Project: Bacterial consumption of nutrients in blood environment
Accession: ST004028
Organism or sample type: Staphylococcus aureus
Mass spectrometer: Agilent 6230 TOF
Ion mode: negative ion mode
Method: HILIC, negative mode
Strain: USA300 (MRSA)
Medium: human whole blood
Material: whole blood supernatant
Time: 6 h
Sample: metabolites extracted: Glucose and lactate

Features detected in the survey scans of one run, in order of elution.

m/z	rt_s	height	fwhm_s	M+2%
595.279	99	1.3e4	7	-
283.033	99	1.2e4	9	-
1115.951	99	1.1e4	9	-
309.997	99	1.0e4	7	-
1015.985	99	8.6e3	4	-
555.248	100	3.2e4	8	-
583.267	100	3.0e4	9	-
484.098	100	2.4e4	9	-
597.289	100	1.8e4	8	-
549.092	100	1.7e4	11	-
500.972	100	1.6e4	5	-
440.143	100	1.4e4	8	-
485.126	100	1.1e4	5	-
204.001	100	6.8e3	4	-
536.990	100	6.5e3	6	-
839.160	101	1.3e4	6	-
748.938	101	1.1e4	6	-
937.137	101	1.0e4	5	-
719.203	102	2.6e4	7	-
142.927	102	2.4e4	7	-
146.922	102	2.1e4	6	-
116.925	102	1.3e4	4	-
531.003	102	1.2e4	7	-
413.090	102	1.0e4	9	-
601.053	103	3.5e4	7	-
347.083	103	3.2e4	9	-
552.986	103	9.9e3	5	-
314.050	104	1.9e4	9	-
656.308	104	1.8e4	6	-
369.074	104	1.5e4	8	-
624.322	104	1.4e4	8	-
526.072	104	1.3e4	7	-
435.038	104	1.0e4	6	-
378.078	104	9.6e3	5	-
428.091	105	2.9e4	6	-
581.989	105	2.8e4	7	-
610.312	105	2.2e4	5	-
655.334	105	2.0e4	7	-
377.060	105	1.8e4	9	-
642.291	105	1.8e4	7	-
533.217	105	1.6e4	7	-
360.060	105	1.1e4	7	-
602.244	105	9.8e3	7	-
232.934	105	9.5e3	7	-
555.264	106	3.5e4	6	-
230.014	106	3.0e4	7	-
376.090	106	2.9e4	5	-
495.198	106	2.6e4	10	-
190.017	106	2.5e4	6	-
317.061	106	2.5e4	5	-
626.306	106	2.3e4	7	-
466.178	106	2.2e4	11	-
155.864	106	2.2e4	8	-
382.101	106	1.9e4	10	-
485.144	106	1.8e4	6	-
471.132	106	1.8e4	7	-
679.967	106	1.7e4	6	-
509.221	106	1.7e4	5	-
422.944	106	1.7e4	5	-
279.027	106	1.7e4	6	-
368.094	106	1.7e4	8	-
668.349	106	1.7e4	7	-
549.237	106	1.6e4	23	-
129.019	106	1.6e4	10	-
308.013	106	1.6e4	11	-
523.220	106	1.6e4	6	-
454.196	106	1.5e4	12	-
398.107	106	1.5e4	10	-
485.227	106	1.5e4	4	-
494.095	106	1.4e4	9	-
275.029	106	1.4e4	4	-
308.992	106	1.3e4	8	-
496.176	106	1.3e4	9	-
360.053	106	1.3e4	8	-
78.918	106	1.2e4	6	-
80.916	106	1.2e4	6	-
765.370	106	1.2e4	19	-
475.105	106	1.2e4	8	-
462.217	106	1.1e4	4	-
504.195	106	1.1e4	6	-
502.168	106	1.1e4	7	-
252.923	106	1.1e4	6	-
545.135	106	1.0e4	14	-
290.007	106	9.9e3	7	-
779.388	106	9.6e3	12	-
502.909	106	9.5e3	7	-
290.084	106	9.4e3	9	-
189.001	106	9.3e3	7	-
785.515	106	9.2e3	9	-
273.038	106	9.0e3	7	-
160.969	106	8.6e3	9	-
373.065	106	8.5e3	13	-
322.037	106	8.4e3	10	-
138.886	106	7.7e3	4	-
793.406	106	7.4e3	12	-
501.145	107	3.5e4	12	-
193.025	107	3.4e4	10	-
237.047	107	3.4e4	6	-
388.064	107	3.3e4	11	-
261.037	107	3.3e4	9	-
525.180	107	3.2e4	6	-
872.307	107	3.2e4	13	-
254.974	107	3.0e4	11	-
454.112	107	2.7e4	9	64
451.184	107	2.6e4	26	-
110.991	107	2.5e4	10	-
774.329	107	2.0e4	12	-
316.890	107	1.9e4	8	-
515.183	107	1.5e4	7	-
298.885	107	1.5e4	6	-
392.085	107	1.5e4	5	-
495.295	107	1.4e4	9	-
103.003	107	1.4e4	6	-
171.002	107	1.4e4	14	-
223.037	107	1.4e4	7	-
267.056	107	1.3e4	8	-
378.908	107	1.2e4	12	-
309.163	107	1.2e4	7	-
330.951	107	1.1e4	7	-
353.206	107	1.1e4	11	-
457.115	107	1.0e4	16	-
147.028	107	1.0e4	9	-
238.975	107	1.0e4	12	-
582.278	107	1.0e4	6	-
312.952	107	9.8e3	10	-
545.129	107	9.5e3	14	-
544.257	107	9.1e3	11	-
323.161	107	8.6e3	4	-
568.166	107	7.9e3	14	-
177.037	107	7.5e3	8	-
524.106	108	3.5e4	10	-
229.080	108	3.1e4	6	-
174.947	108	2.4e4	6	-
274.918	108	2.4e4	7	-
371.985	108	2.0e4	5	-
182.037	108	1.9e4	7	-
378.854	108	1.9e4	8	-
700.172	108	1.8e4	14	-
396.853	108	1.8e4	10	-
531.915	108	1.3e4	5	-
852.293	108	1.3e4	9	-
88.987	108	1.2e4	5	-
971.366	108	1.2e4	7	-
479.022	108	1.0e4	7	-
394.852	108	9.7e3	6	-
415.051	108	8.6e3	6	-
547.220	108	7.9e3	8	-
348.949	109	3.1e4	10	-
354.886	109	2.9e4	8	-
590.099	109	2.8e4	8	-
610.995	109	2.2e4	7	-
553.180	109	2.2e4	23	-
407.134	109	2.0e4	45	-
467.155	109	2.0e4	29	-
283.035	109	1.9e4	7	-
451.949	109	1.6e4	7	-
688.076	109	1.4e4	7	-
591.133	109	1.2e4	6	-
624.200	109	1.0e4	14	-
808.032	109	9.6e3	5	-
567.103	109	8.1e3	8	-
543.139	109	7.4e3	7	-
721.320	110	2.9e4	24	-
589.016	110	2.8e4	9	-
550.084	110	2.1e4	18	-
510.089	110	8.7e3	4	-
770.183	110	8.0e3	9	-
305.994	110	7.2e3	26	-
749.350	111	2.6e4	18	-
635.170	111	1.5e4	24	-
763.363	111	1.3e4	12	-
1058.906	111	8.2e3	6	-
1053.890	111	7.5e3	8	-
707.305	112	1.5e4	20	-
733.146	112	1.3e4	23	-
735.335	113	3.6e4	23	23
611.881	113	2.3e4	16	-
1017.970	114	3.1e4	11	-
146.921	114	1.4e4	9	-
868.160	114	1.2e4	13	-
671.135	114	9.1e3	10	-
496.862	114	8.3e3	7	-
769.109	115	3.1e4	11	-
521.136	115	2.6e4	13	-
1115.948	115	1.6e4	14	-
284.987	115	1.5e4	13	-
747.129	115	8.7e3	9	-
965.063	115	7.5e3	4	-
869.061	115	7.2e3	6	-
526.832	116	3.3e4	26	-
453.189	116	3.2e4	7	-
867.086	116	2.2e4	11	-
508.995	116	1.3e4	9	-
624.807	116	9.7e3	17	-
785.082	116	7.1e3	5	-
628.958	116	6.8e3	7	-
987.047	116	6.8e3	6	-
744.766	116	5.9e3	8	-
586.852	117	1.5e4	10	-
891.385	117	1.2e4	22	-
